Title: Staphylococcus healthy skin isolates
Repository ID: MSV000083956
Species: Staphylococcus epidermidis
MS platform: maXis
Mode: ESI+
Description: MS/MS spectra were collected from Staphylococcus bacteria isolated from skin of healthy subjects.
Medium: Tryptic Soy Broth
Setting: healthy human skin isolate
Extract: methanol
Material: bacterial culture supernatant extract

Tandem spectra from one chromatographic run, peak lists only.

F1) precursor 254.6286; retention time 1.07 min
[84.050,32%]; [102.058,45%]; [120.082,32%]; [148.111,69%]; [158.085,36%];
[166.064,41%]; [169.059,33%]; [175.120,100%]; [195.115,41%]; [219.104,47%];
[223.102,36%]; [227.116,66%]; [237.119,74%]; [253.114,60%]

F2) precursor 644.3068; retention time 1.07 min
[183.074,4%]; [203.100,5%]; [230.114,10%]; [244.164,32%]; [245.166,3%];
[266.108,6%]; [315.203,4%]; [330.112,19%]; [444.249,4%]; [553.283,4%];
[580.309,20%]; [581.309,5%]; [642.324,4%]; [644.309,100%]

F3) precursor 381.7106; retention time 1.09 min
[119.049,14%]; [129.100,22%]; [136.076,100%]; [156.080,15%]; [181.100,18%];
[211.115,15%]; [211.143,16%]; [215.137,54%]; [239.149,38%]; [240.132,35%];
[292.128,53%]; [343.228,14%]; [380.188,58%]; [381.708,22%]

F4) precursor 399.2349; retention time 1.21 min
[158.092,8%]; [170.059,2%]; [175.117,12%]; [188.070,24%]; [189.073,2%];
[197.128,10%]; [201.124,3%]; [205.096,20%]; [206.097,2%]; [215.126,2%];
[230.117,5%]; [332.137,2%]; [382.209,5%]; [399.233,100%]

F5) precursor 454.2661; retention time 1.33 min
[110.070,7%]; [211.110,16%]; [215.138,80%]; [228.133,29%]; [229.117,24%];
[229.155,12%]; [240.134,15%]; [244.126,76%]; [245.128,7%]; [337.186,7%];
[408.232,7%]; [436.237,12%]; [452.232,8%]; [454.266,100%]

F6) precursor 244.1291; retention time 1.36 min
[86.096,19%]; [94.059,19%]; [120.083,26%]; [139.027,16%]; [147.110,17%];
[159.121,17%]; [169.134,17%]; [171.079,18%]; [175.120,18%]; [183.112,17%];
[217.126,20%]; [223.094,17%]; [240.136,18%]; [244.127,100%]

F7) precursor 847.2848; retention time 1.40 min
[147.076,24%]; [171.076,21%]; [241.081,29%]; [244.130,41%]; [259.106,21%];
[310.107,37%]; [328.111,23%]; [428.247,36%]; [439.158,27%]; [456.171,24%];
[474.204,46%]; [675.990,25%]; [808.000,83%]; [847.281,100%]

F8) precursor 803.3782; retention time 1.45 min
[101.110,4%]; [230.156,5%]; [240.127,5%]; [244.127,11%]; [245.075,4%];
[258.144,6%]; [332.143,21%]; [355.164,9%]; [373.169,10%]; [444.246,17%];
[445.260,4%]; [472.235,10%]; [574.285,5%]; [803.376,100%]

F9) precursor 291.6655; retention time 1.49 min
[84.044,33%]; [118.083,40%]; [129.068,22%]; [129.102,79%]; [195.076,19%];
[212.103,23%]; [215.138,81%]; [219.161,35%]; [240.135,100%]; [247.105,29%];
[247.155,20%]; [254.150,26%]; [260.156,13%]; [283.150,32%]

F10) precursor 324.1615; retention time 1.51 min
[110.071,8%]; [162.090,6%]; [183.148,41%]; [184.123,6%]; [201.079,7%];
[210.089,12%]; [213.083,14%]; [229.151,59%]; [230.156,7%]; [255.111,14%];
[271.156,7%]; [272.136,100%]; [273.138,21%]; [301.161,12%]

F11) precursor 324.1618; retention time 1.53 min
[183.149,33%]; [195.077,10%]; [200.146,12%]; [210.083,8%]; [213.082,9%];
[229.155,76%]; [230.152,11%]; [255.110,6%]; [271.152,7%]; [272.096,9%];
[272.134,100%]; [273.137,19%]; [292.161,8%]; [301.158,29%]

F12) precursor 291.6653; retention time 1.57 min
[85.048,48%]; [120.068,51%]; [129.096,79%]; [143.124,75%]; [201.124,89%];
[212.107,81%]; [215.138,100%]; [216.122,49%]; [244.165,74%]; [245.147,83%];
[247.160,63%]; [269.154,51%]; [290.110,60%]; [290.155,62%]

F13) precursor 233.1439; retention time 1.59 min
[86.093,18%]; [96.047,19%]; [110.071,100%]; [116.068,30%]; [120.079,17%];
[144.064,21%]; [166.063,86%]; [167.064,17%]; [178.138,37%]; [186.087,18%];
[188.133,17%]; [207.111,41%]; [207.154,16%]; [223.158,36%]

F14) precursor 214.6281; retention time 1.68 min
[84.046,32%]; [102.052,6%]; [115.083,15%]; [130.008,6%]; [130.050,100%];
[131.049,9%]; [157.134,17%]; [159.094,6%]; [168.098,10%]; [185.126,29%];
[187.134,6%]; [197.130,6%]; [206.118,16%]; [213.123,6%]

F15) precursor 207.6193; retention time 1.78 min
[84.026,14%]; [84.047,20%]; [115.083,27%]; [130.011,12%]; [130.048,100%];
[131.058,13%]; [143.118,23%]; [147.065,14%]; [171.111,29%]; [172.098,13%];
[198.112,12%]; [199.002,16%]; [200.146,12%]; [206.056,17%]

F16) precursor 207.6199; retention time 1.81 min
[84.045,19%]; [95.063,5%]; [102.053,24%]; [115.047,5%]; [115.090,40%];
[129.867,6%]; [129.981,5%]; [130.050,100%]; [138.125,5%]; [143.120,32%];
[147.071,7%]; [166.123,6%]; [171.114,9%]; [189.067,8%]

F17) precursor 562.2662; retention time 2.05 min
[191.083,9%]; [197.126,9%]; [215.137,12%]; [233.132,11%]; [244.129,12%];
[249.072,14%]; [336.153,9%]; [348.137,8%]; [350.180,9%]; [356.126,27%];
[469.208,11%]; [544.243,17%]; [560.286,25%]; [562.258,100%]

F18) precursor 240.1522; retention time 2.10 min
[86.099,100%]; [110.069,41%]; [116.067,73%]; [120.080,37%]; [156.085,41%];
[165.137,24%]; [166.062,32%]; [169.117,25%]; [199.185,59%]; [207.160,24%];
[227.148,24%]; [235.117,36%]; [236.131,39%]; [240.151,51%]

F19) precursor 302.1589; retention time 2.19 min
[84.045,75%]; [116.074,36%]; [130.048,100%]; [136.074,36%]; [147.074,49%];
[147.113,16%]; [169.133,49%]; [183.150,16%]; [197.127,94%]; [227.101,49%];
[233.125,22%]; [244.125,91%]; [261.121,43%]; [285.152,15%]

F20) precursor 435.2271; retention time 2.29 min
[143.115,19%]; [169.133,20%]; [187.108,33%]; [197.129,24%]; [215.141,25%];
[233.130,88%]; [234.127,19%]; [235.126,19%]; [243.130,21%]; [261.127,54%];
[263.138,22%]; [298.177,24%]; [433.265,25%]; [435.221,100%]

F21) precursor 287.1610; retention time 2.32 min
[102.059,7%]; [110.073,7%]; [116.071,100%]; [117.076,7%]; [120.080,29%];
[130.052,7%]; [155.080,8%]; [157.109,7%]; [169.108,12%]; [197.105,14%];
[213.156,9%]; [214.129,43%]; [226.112,6%]; [231.151,9%]

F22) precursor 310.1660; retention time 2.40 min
[104.053,100%]; [105.054,6%]; [130.086,5%]; [147.114,8%]; [201.103,6%];
[217.135,8%]; [226.156,5%]; [227.103,4%]; [229.155,6%]; [244.163,49%];
[245.130,7%]; [245.171,7%]; [251.119,7%]; [310.162,14%]

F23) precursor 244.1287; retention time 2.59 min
[130.046,87%]; [183.149,84%]; [210.094,100%]; [227.071,100%]; [229.117,96%]

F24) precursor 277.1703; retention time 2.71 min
[86.097,99%]; [114.091,17%]; [132.099,24%]; [166.084,18%]; [167.084,30%];
[183.147,66%]; [195.078,34%]; [211.143,41%]; [212.102,83%]; [220.149,23%];
[229.155,100%]; [231.115,17%]; [239.144,21%]; [248.146,15%]

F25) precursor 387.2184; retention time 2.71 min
[106.051,100%]; [110.070,34%]; [116.068,60%]; [120.082,43%]; [183.180,34%];
[197.104,39%]; [197.128,76%]; [203.102,52%]; [211.143,45%]; [215.137,78%];
[278.156,49%]; [300.124,55%]; [316.182,40%]; [385.245,64%]

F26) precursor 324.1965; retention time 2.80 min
[84.044,10%]; [106.044,14%]; [110.069,12%]; [116.070,100%]; [120.078,12%];
[166.061,8%]; [171.148,11%]; [181.107,9%]; [197.128,6%]; [199.145,15%];
[209.104,40%]; [244.128,16%]; [322.148,8%]; [322.186,37%]

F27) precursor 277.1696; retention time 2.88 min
[86.097,58%]; [126.055,17%]; [132.095,35%]; [155.122,12%]; [166.086,32%];
[195.116,13%]; [200.141,100%]; [211.139,13%]; [228.134,37%]; [229.145,38%];
[238.159,21%]; [263.101,12%]; [263.141,23%]; [266.142,12%]

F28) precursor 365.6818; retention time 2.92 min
[116.068,13%]; [120.053,8%]; [120.068,9%]; [147.111,11%]; [167.079,57%];
[215.081,33%]; [217.133,26%]; [229.154,38%]; [230.155,14%]; [243.079,23%];
[244.163,100%]; [245.129,18%]; [245.165,10%]; [340.132,25%]

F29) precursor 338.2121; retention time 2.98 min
[110.071,4%]; [116.070,100%]; [117.075,9%]; [164.115,3%]; [166.065,4%];
[176.122,4%]; [220.107,10%]; [233.132,4%]; [237.133,40%]; [238.134,7%];
[251.149,7%]; [261.133,11%]; [279.144,7%]; [324.224,3%]

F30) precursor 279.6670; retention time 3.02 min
[91.058,11%]; [118.074,10%]; [120.081,100%]; [121.073,13%]; [166.080,33%];
[167.087,9%]; [167.117,14%]; [169.121,13%]; [171.148,48%]; [195.113,9%];
[197.130,21%]; [199.139,72%]; [213.131,10%]; [263.140,31%]

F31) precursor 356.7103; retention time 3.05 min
[116.071,23%]; [155.070,7%]; [183.125,11%]; [183.148,10%]; [195.118,8%];
[223.119,9%]; [229.115,11%]; [229.153,100%]; [230.159,26%]; [240.145,31%];
[241.148,14%]; [250.116,7%]; [291.162,6%]; [320.169,8%]

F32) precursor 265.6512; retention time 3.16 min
[86.096,18%]; [115.051,24%]; [127.079,24%]; [132.101,22%]; [137.112,19%];
[155.082,100%]; [178.144,20%]; [186.103,32%]; [217.136,42%]; [227.163,20%];
[229.121,21%]; [229.141,21%]; [256.138,35%]; [257.144,37%]

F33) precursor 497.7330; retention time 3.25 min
[116.070,100%]; [117.072,8%]; [136.075,14%]; [226.081,3%]; [230.076,8%];
[230.113,4%]; [233.127,6%]; [247.102,7%]; [261.123,7%]; [279.132,8%];
[358.130,8%]; [359.122,5%]; [376.183,15%]; [489.271,3%]

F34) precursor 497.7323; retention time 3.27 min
[116.071,100%]; [117.073,5%]; [136.074,14%]; [171.148,5%]; [185.053,7%];
[217.117,23%]; [230.076,12%]; [230.110,7%]; [233.128,7%]; [248.084,5%];
[261.124,10%]; [279.136,7%]; [359.117,6%]; [376.182,9%]

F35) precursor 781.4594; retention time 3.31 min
[209.092,25%]; [215.141,64%]; [229.152,100%]; [245.118,54%]; [263.135,31%];
[284.122,23%]; [293.124,23%]; [300.154,25%]; [332.140,24%]; [342.178,24%];
[428.212,30%]; [530.293,60%]; [531.298,40%]; [556.289,24%]

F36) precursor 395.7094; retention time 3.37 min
[116.071,21%]; [118.088,17%]; [120.080,35%]; [127.093,13%]; [136.074,22%];
[217.134,42%]; [227.103,19%]; [229.157,100%]; [230.154,15%]; [233.127,29%];
[245.127,52%]; [261.122,74%]; [273.120,23%]; [302.150,21%]

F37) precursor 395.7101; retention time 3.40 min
[116.068,20%]; [120.077,13%]; [217.128,15%]; [229.153,100%]; [233.133,20%];
[237.133,20%]; [244.130,17%]; [245.121,21%]; [246.133,12%]; [261.124,33%];
[290.153,12%]; [350.216,21%]; [383.225,14%]; [395.711,14%]

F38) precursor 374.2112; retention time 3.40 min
[90.058,19%]; [116.058,22%]; [175.047,19%]; [181.138,21%]; [182.148,20%];
[183.141,28%]; [200.070,25%]; [209.126,40%]; [213.122,100%]; [229.147,22%];
[244.164,21%]; [301.162,28%]; [326.201,75%]; [341.193,19%]

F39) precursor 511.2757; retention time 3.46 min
[116.071,33%]; [171.147,16%]; [199.142,21%]; [244.128,13%]; [245.112,100%];
[283.128,55%]; [284.131,12%]; [342.179,10%]; [368.218,17%]; [373.172,8%];
[396.209,54%]; [397.219,17%]; [472.292,8%]; [511.278,15%]

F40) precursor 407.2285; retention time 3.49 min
[116.074,28%]; [193.066,11%]; [193.097,100%]; [195.110,15%]; [215.069,14%];
[215.140,81%]; [216.144,11%]; [216.158,13%]; [219.131,15%]; [241.087,19%];
[243.142,12%]; [253.126,12%]; [361.196,20%]; [364.120,12%]

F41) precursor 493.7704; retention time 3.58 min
[116.071,100%]; [171.152,11%]; [183.147,15%]; [199.146,19%]; [217.132,21%];
[229.154,44%]; [230.150,12%]; [235.142,22%]; [245.130,24%]; [252.130,13%];
[263.140,33%]; [337.223,33%]; [383.225,31%]; [399.206,15%]

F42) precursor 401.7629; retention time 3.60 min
[116.071,31%]; [176.083,9%]; [183.148,17%]; [184.096,9%]; [221.098,18%];
[229.152,100%]; [230.159,19%]; [249.101,13%]; [251.149,50%]; [252.155,9%];
[261.137,9%]; [362.197,9%]; [364.242,17%]; [376.208,10%]

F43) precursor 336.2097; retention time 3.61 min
[116.072,26%]; [120.081,98%]; [126.055,53%]; [132.100,100%]; [171.111,27%];
[185.170,43%]; [195.113,36%]; [199.138,61%]; [230.140,30%]; [231.090,39%];
[279.164,32%]; [296.207,36%]; [314.194,32%]; [315.191,45%]

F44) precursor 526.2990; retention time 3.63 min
[116.069,42%]; [197.128,20%]; [199.070,19%]; [215.131,23%]; [229.155,100%];
[235.138,25%]; [244.128,41%]; [245.113,24%]; [261.157,16%]; [263.116,24%];
[267.148,21%]; [358.211,19%]; [383.220,19%]; [526.300,41%]

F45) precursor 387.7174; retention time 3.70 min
[116.077,11%]; [169.057,10%]; [175.132,12%]; [183.144,11%]; [186.090,10%];
[215.135,10%]; [229.154,100%]; [230.159,15%]; [242.146,11%]; [245.138,16%];
[263.102,10%]; [277.152,10%]; [285.134,10%]; [302.149,12%]

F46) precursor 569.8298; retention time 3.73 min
[116.070,31%]; [199.143,21%]; [217.139,19%]; [229.154,87%]; [230.112,38%];
[244.128,40%]; [245.080,30%]; [245.113,100%]; [246.114,21%]; [342.186,27%];
[344.188,20%]; [358.197,39%]; [455.265,22%]; [568.304,19%]

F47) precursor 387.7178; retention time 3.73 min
[110.073,18%]; [116.071,24%]; [197.099,33%]; [199.084,16%]; [199.149,23%];
[203.119,38%]; [217.135,29%]; [229.154,100%]; [245.133,41%]; [274.163,17%];
[285.140,32%]; [302.160,45%]; [339.176,17%]; [364.153,16%]

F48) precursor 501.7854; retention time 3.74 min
[136.074,14%]; [185.165,38%]; [213.159,40%]; [217.132,18%]; [229.154,100%];
[230.158,11%]; [233.127,9%]; [245.125,14%]; [261.129,7%]; [286.175,23%];
[376.225,12%]; [383.229,49%]; [384.234,15%]; [399.198,8%]

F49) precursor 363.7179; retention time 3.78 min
[116.064,27%]; [174.088,22%]; [198.142,16%]; [199.139,22%]; [201.158,23%];
[223.147,20%]; [229.154,100%]; [242.078,15%]; [259.152,16%]; [271.146,17%];
[288.145,61%]; [308.195,16%]; [323.026,15%]; [347.137,19%]

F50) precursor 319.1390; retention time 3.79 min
[146.030,4%]; [163.061,13%]; [164.040,4%]; [186.107,4%]; [203.129,2%];
[204.116,2%]; [207.132,2%]; [231.124,29%]; [232.127,4%]; [233.125,5%];
[234.103,3%]; [277.129,42%]; [278.133,13%]; [319.139,100%]

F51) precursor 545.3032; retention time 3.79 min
[116.070,52%]; [120.082,24%]; [173.126,34%]; [200.139,23%]; [201.124,56%];
[229.154,100%]; [245.129,23%]; [249.162,17%]; [261.125,19%]; [263.137,21%];
[300.191,58%]; [383.212,32%]; [422.243,16%]; [463.250,29%]

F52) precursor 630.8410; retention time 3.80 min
[116.070,10%]; [187.100,11%]; [229.153,100%]; [230.115,13%]; [230.161,12%];
[244.133,9%]; [245.125,9%]; [251.149,9%]; [326.207,8%]; [342.184,8%];
[344.184,23%]; [360.196,7%]; [628.338,12%]; [629.326,8%]

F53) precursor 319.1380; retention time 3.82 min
[86.091,17%]; [108.058,19%]; [158.059,16%]; [172.085,25%]; [175.082,19%];
[211.093,19%]; [232.126,19%]; [243.091,29%]; [261.138,19%]; [271.110,27%];
[277.094,21%]; [277.135,67%]; [302.102,20%]; [319.135,100%]

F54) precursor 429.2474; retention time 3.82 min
[116.072,45%]; [118.067,24%]; [155.078,28%]; [199.132,21%]; [211.142,40%];
[216.143,20%]; [229.156,27%]; [239.114,22%]; [271.074,21%]; [298.176,100%];
[316.163,66%]; [344.175,21%]; [373.224,22%]; [429.251,81%]

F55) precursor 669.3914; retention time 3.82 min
[116.074,21%]; [169.135,25%]; [197.129,49%]; [198.131,23%]; [227.100,29%];
[229.151,34%]; [230.113,22%]; [244.131,26%]; [296.197,52%]; [342.183,23%];
[344.182,100%]; [345.178,22%]; [395.262,42%]; [473.275,48%]

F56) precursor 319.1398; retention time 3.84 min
[130.065,12%]; [231.073,5%]; [231.124,17%]; [244.161,11%]; [246.118,9%];
[269.167,10%]; [277.115,14%]; [277.135,18%]; [278.128,10%]; [279.122,6%];
[299.184,8%]; [310.160,4%]; [317.186,7%]; [319.139,100%]

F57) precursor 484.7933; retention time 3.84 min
[132.102,78%]; [150.968,38%]; [171.115,33%]; [215.133,31%]; [217.136,26%];
[229.156,100%]; [233.158,23%]; [245.106,34%]; [279.169,25%]; [298.168,33%];
[304.139,23%]; [367.245,23%]; [397.246,55%]; [473.262,52%]

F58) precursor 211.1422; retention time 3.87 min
[86.095,7%]; [98.056,4%]; [99.065,5%]; [106.039,9%]; [154.076,4%];
[183.145,15%]; [185.104,6%]; [211.141,100%]

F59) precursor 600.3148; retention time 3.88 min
[116.073,35%]; [183.144,26%]; [211.143,39%]; [229.156,32%]; [230.114,50%];
[247.118,99%]; [275.112,84%]; [276.114,25%]; [326.206,48%]; [360.191,40%];
[372.166,71%]; [485.248,100%]; [486.253,28%]; [600.315,76%]

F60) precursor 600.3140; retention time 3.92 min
[120.081,33%]; [183.147,24%]; [217.130,25%]; [229.155,100%]; [245.108,33%];
[247.117,47%]; [275.115,38%]; [326.203,33%]; [360.199,36%]; [372.152,25%];
[383.227,29%]; [485.252,57%]; [486.242,24%]; [600.321,70%]

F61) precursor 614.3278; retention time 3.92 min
[183.148,23%]; [211.140,18%]; [217.118,21%]; [229.151,39%]; [244.124,21%];
[245.117,23%]; [261.134,59%]; [289.127,25%]; [326.206,100%]; [342.182,19%];
[344.182,20%]; [384.157,16%]; [499.268,25%]; [611.329,14%]

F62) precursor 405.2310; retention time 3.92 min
[195.149,16%]; [227.103,14%]; [237.155,20%]; [243.143,18%]; [244.128,100%];
[246.138,20%]; [247.029,15%]; [320.196,15%]; [342.211,22%]; [342.219,23%];
[352.182,14%]; [370.147,14%]; [370.209,47%]; [391.263,14%]

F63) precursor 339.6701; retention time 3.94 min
[116.071,100%]; [167.124,21%]; [184.062,20%]; [211.150,15%]; [232.123,16%];
[239.146,21%]; [257.080,23%]; [258.059,63%]; [264.060,16%]; [278.071,16%];
[304.162,21%]; [325.111,19%]; [325.141,93%]; [326.122,17%]

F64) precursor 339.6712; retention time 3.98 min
[116.070,100%]; [143.096,14%]; [164.109,12%]; [165.136,15%]; [199.100,12%];
[212.111,12%]; [221.096,11%]; [229.090,13%]; [258.020,14%]; [259.072,14%];
[297.161,13%]; [325.139,56%]; [326.154,29%]; [327.155,18%]

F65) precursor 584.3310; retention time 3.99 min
[120.079,29%]; [183.147,35%]; [211.144,57%]; [229.157,31%]; [231.121,87%];
[242.147,56%]; [259.115,96%]; [263.136,34%]; [326.203,100%]; [327.215,29%];
[344.178,74%]; [356.174,38%]; [360.187,84%]; [469.255,57%]

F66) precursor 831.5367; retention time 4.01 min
[219.111,34%]; [229.152,33%]; [245.112,30%]; [332.193,97%]; [340.259,28%];
[344.184,31%]; [360.193,27%]; [411.295,31%]; [445.280,74%]; [446.293,27%];
[558.367,41%]; [671.461,32%]; [742.478,29%]; [831.531,100%]

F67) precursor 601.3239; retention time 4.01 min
[116.072,13%]; [155.057,15%]; [186.083,19%]; [188.123,16%]; [224.099,13%];
[229.151,100%]; [230.148,28%]; [233.137,15%]; [244.130,14%]; [245.109,18%];
[372.155,17%]; [383.224,40%]; [384.228,17%]; [411.224,17%]

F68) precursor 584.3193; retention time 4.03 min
[116.072,80%]; [208.096,22%]; [211.146,57%]; [213.153,35%]; [230.105,50%];
[231.122,54%]; [259.115,35%]; [326.202,100%]; [344.178,50%]; [356.170,40%];
[360.189,21%]; [469.248,52%]; [470.271,25%]; [584.328,23%]

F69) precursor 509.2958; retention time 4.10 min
[116.072,49%]; [178.126,10%]; [216.147,13%]; [229.155,19%]; [244.137,9%];
[245.130,11%]; [281.112,27%]; [281.146,100%]; [282.140,13%]; [366.237,25%];
[394.230,40%]; [395.237,11%]; [399.152,12%]; [509.294,17%]

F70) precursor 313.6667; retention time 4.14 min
[86.099,6%]; [116.071,92%]; [117.074,11%]; [160.050,8%]; [178.063,13%];
[183.148,10%]; [188.042,5%]; [189.037,5%]; [206.057,24%]; [207.063,7%];
[273.133,100%]; [274.133,18%]; [301.124,44%]; [302.130,6%]

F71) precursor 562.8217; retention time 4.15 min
[116.068,82%]; [118.087,100%]; [171.148,37%]; [197.126,44%]; [199.145,100%];
[227.099,59%]; [229.157,73%]; [245.109,56%]; [326.207,36%]; [342.179,51%];
[344.152,36%]; [344.185,97%]; [427.237,44%]; [455.262,44%]

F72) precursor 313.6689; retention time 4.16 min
[97.063,6%]; [116.051,11%]; [116.072,48%]; [160.052,11%]; [178.059,19%];
[188.045,12%]; [200.166,13%]; [206.055,25%]; [255.116,7%]; [273.134,100%];
[274.129,12%]; [275.138,8%]; [295.227,10%]; [301.131,33%]

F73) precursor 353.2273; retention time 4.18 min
[86.098,29%]; [139.084,11%]; [172.037,16%]; [222.047,12%]; [229.148,11%];
[230.137,12%]; [269.134,9%]; [293.186,9%]; [306.083,9%]; [323.168,18%];
[333.132,18%]; [335.226,9%]; [351.186,26%]; [353.227,100%]

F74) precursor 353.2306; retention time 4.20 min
[106.051,11%]; [117.071,12%]; [179.111,32%]; [191.084,22%]; [207.113,24%];
[230.152,9%]; [235.108,78%]; [306.130,11%]; [351.178,13%]; [351.219,12%];
[353.232,100%]

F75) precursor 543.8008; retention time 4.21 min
[116.071,100%]; [117.074,11%]; [183.119,8%]; [183.139,4%]; [215.146,6%];
[229.116,4%]; [229.155,27%]; [233.140,12%]; [234.141,9%]; [261.133,10%];
[358.188,4%]; [393.173,5%]; [473.270,6%]; [507.510,5%]

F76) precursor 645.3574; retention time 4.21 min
[116.069,28%]; [229.115,13%]; [229.150,21%]; [230.115,16%]; [245.115,17%];
[259.180,19%]; [263.139,32%]; [268.137,13%]; [269.138,16%]; [360.191,100%];
[383.236,22%]; [395.230,13%]; [461.278,14%]; [645.350,32%]

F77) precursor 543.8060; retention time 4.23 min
[116.070,100%]; [164.078,11%]; [183.149,12%]; [211.130,10%]; [213.081,11%];
[228.798,10%]; [229.154,50%]; [230.153,11%]; [251.146,11%]; [297.178,11%];
[326.206,14%]; [477.191,10%]; [477.261,15%]; [498.491,17%]

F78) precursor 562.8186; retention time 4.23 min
[171.150,100%]; [226.120,52%]; [229.149,72%]; [230.112,79%]; [245.115,57%];
[326.168,45%]; [339.200,30%]; [344.157,35%]; [344.180,63%]; [345.188,52%];
[446.203,30%]; [455.268,43%]; [468.243,41%]; [560.244,32%]

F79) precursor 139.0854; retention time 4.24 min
[121.081,13%]; [139.085,100%]

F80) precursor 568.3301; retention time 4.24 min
[193.090,59%]; [198.118,17%]; [213.084,22%]; [221.086,26%]; [226.120,34%];
[227.124,23%]; [229.153,51%]; [230.113,100%]; [264.074,14%]; [269.184,19%];
[339.184,15%]; [354.198,17%]; [409.242,14%]; [568.334,35%]

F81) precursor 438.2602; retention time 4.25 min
[116.073,100%]; [120.075,21%]; [199.148,28%]; [210.106,26%]; [225.133,42%];
[227.100,22%]; [243.153,25%]; [244.117,25%]; [251.060,21%]; [270.159,29%];
[327.193,25%]; [330.209,24%]; [331.196,31%]; [420.216,21%]

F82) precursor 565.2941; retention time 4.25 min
[171.146,7%]; [193.097,23%]; [221.093,23%]; [226.121,11%]; [227.099,9%];
[229.153,12%]; [230.113,100%]; [231.118,7%]; [243.143,7%]; [245.120,10%];
[339.204,6%]; [344.175,14%]; [446.209,8%]; [559.277,8%]

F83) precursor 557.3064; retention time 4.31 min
[195.116,6%]; [229.154,9%]; [245.114,100%]; [246.130,6%]; [259.187,11%];
[287.171,12%]; [342.181,20%]; [343.166,7%]; [356.141,6%]; [360.188,14%];
[427.271,9%]; [455.252,10%]; [456.270,6%]; [473.282,7%]

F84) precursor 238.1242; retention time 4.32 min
[136.089,13%]; [172.117,12%]; [179.075,11%]; [206.102,24%]; [213.916,9%];
[223.128,12%]; [238.121,100%]

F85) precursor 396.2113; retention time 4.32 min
[106.051,15%]; [163.116,19%]; [171.109,15%]; [185.159,15%]; [206.046,22%];
[211.145,17%]; [229.155,100%]; [230.151,26%]; [266.120,36%]; [286.180,25%];
[294.121,34%]; [325.141,38%]; [334.160,17%]; [353.136,39%]

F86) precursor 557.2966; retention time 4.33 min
[101.076,19%]; [116.073,19%]; [120.078,18%]; [144.083,21%]; [195.108,23%];
[229.155,36%]; [245.112,100%]; [263.137,38%]; [342.150,20%]; [342.181,29%];
[359.203,23%]; [360.194,87%]; [456.277,29%]; [461.266,18%]

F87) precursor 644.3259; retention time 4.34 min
[86.087,12%]; [116.045,13%]; [211.095,20%]; [229.151,100%]; [230.101,17%];
[255.117,18%]; [256.113,21%]; [277.114,13%]; [283.092,21%]; [326.210,14%];
[360.162,15%]; [360.190,12%]; [380.151,18%]; [493.230,17%]

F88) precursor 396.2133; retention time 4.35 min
[86.096,13%]; [166.122,8%]; [183.154,14%]; [225.123,8%]; [229.115,10%];
[229.152,100%]; [230.160,24%]; [245.121,8%]; [258.058,20%]; [258.079,9%];
[325.145,26%]; [326.145,17%]; [353.135,54%]; [376.156,9%]

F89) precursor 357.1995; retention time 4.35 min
[130.047,30%]; [167.059,26%]; [183.144,17%]; [229.153,100%]; [247.121,46%];
[248.121,43%]; [263.027,27%]; [264.126,17%]; [276.141,29%]; [310.117,20%];
[311.118,21%]; [313.060,17%]; [338.117,37%]; [343.180,19%]

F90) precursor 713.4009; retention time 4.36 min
[160.035,21%]; [227.099,20%]; [229.156,100%]; [230.151,22%]; [244.121,22%];
[247.112,29%]; [275.101,22%]; [326.208,25%]; [344.181,33%]; [372.174,22%];
[391.228,18%]; [392.132,20%]; [711.373,23%]; [713.408,22%]

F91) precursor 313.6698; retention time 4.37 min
[86.078,14%]; [86.100,19%]; [100.067,13%]; [116.069,100%]; [183.146,17%];
[188.043,21%]; [206.057,25%]; [231.121,35%]; [232.124,18%]; [242.155,14%];
[273.132,85%]; [274.134,15%]; [301.128,37%]; [302.133,19%]
